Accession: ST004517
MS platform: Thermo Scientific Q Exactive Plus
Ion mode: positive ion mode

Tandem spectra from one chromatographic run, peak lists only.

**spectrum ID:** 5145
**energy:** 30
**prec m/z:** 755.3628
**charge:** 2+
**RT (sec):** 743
Ion m/z	Rel. Int.
110.036	292
133.086	647
149.023	689
193.049	1000
206.057	530
237.076	389
302.078	902
385.092	327
577.134	255
621.160	380

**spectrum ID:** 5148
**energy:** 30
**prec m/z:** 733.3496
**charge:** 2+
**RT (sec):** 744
Ion m/z	Rel. Int.
110.036	252
133.086	551
149.023	600
193.049	905
206.057	538
237.076	345
302.078	1000
302.580	268
385.091	281
621.160	321

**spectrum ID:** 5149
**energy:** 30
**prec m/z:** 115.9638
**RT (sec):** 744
Ion m/z	Rel. Int.
59.509	142
66.013	143
68.045	1000
68.049	324
75.211	153
76.185	130
97.426	688

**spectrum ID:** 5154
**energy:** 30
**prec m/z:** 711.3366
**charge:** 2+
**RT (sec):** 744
Ion m/z	Rel. Int.
110.036	197
133.086	507
149.023	387
177.112	208
193.050	605
206.058	414
237.076	214
302.079	1000
302.580	255
385.092	189

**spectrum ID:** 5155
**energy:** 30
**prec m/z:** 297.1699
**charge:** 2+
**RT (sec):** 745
Ion m/z	Rel. Int.
124.076	142
125.084	172
126.091	433
131.073	242
154.076	435
166.086	1000
180.102	782
234.628	383
303.171	146
344.173	127

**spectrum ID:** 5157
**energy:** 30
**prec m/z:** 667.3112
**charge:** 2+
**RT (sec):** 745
Ion m/z	Rel. Int.
110.036	216
133.086	469
149.023	412
193.049	712
206.057	412
237.076	267
302.079	1000
302.580	230
385.091	227
577.134	160

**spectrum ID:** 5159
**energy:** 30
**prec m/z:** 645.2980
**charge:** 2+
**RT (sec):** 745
Ion m/z	Rel. Int.
89.060	453
110.036	145
133.086	329
149.023	340
193.049	563
206.057	420
237.076	221
302.078	1000
302.580	226
385.091	176

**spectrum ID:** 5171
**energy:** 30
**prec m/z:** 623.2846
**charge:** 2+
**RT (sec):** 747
Ion m/z	Rel. Int.
89.060	458
110.036	124
133.086	317
149.023	281
177.112	120
193.050	390
206.058	277
302.079	1000
302.580	258
495.702	120

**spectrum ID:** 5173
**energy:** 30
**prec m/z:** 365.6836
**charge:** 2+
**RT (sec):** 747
Ion m/z	Rel. Int.
81.070	196
95.085	308
101.060	243
107.086	213
109.101	238
121.101	193
155.974	621
174.969	1000
229.975	491
248.968	258

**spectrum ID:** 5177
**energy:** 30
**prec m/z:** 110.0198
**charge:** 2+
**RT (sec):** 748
Ion m/z	Rel. Int.
68.113	836
73.102	1000
75.796	777
79.366	787
91.254	958
102.144	891
113.295	914

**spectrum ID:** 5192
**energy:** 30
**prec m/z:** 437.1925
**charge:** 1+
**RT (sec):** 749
Ion m/z	Rel. Int.
303.120	10
437.193	1000

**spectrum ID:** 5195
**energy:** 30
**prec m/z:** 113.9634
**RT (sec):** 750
Ion m/z	Rel. Int.
65.014	1000
71.573	799
97.427	896
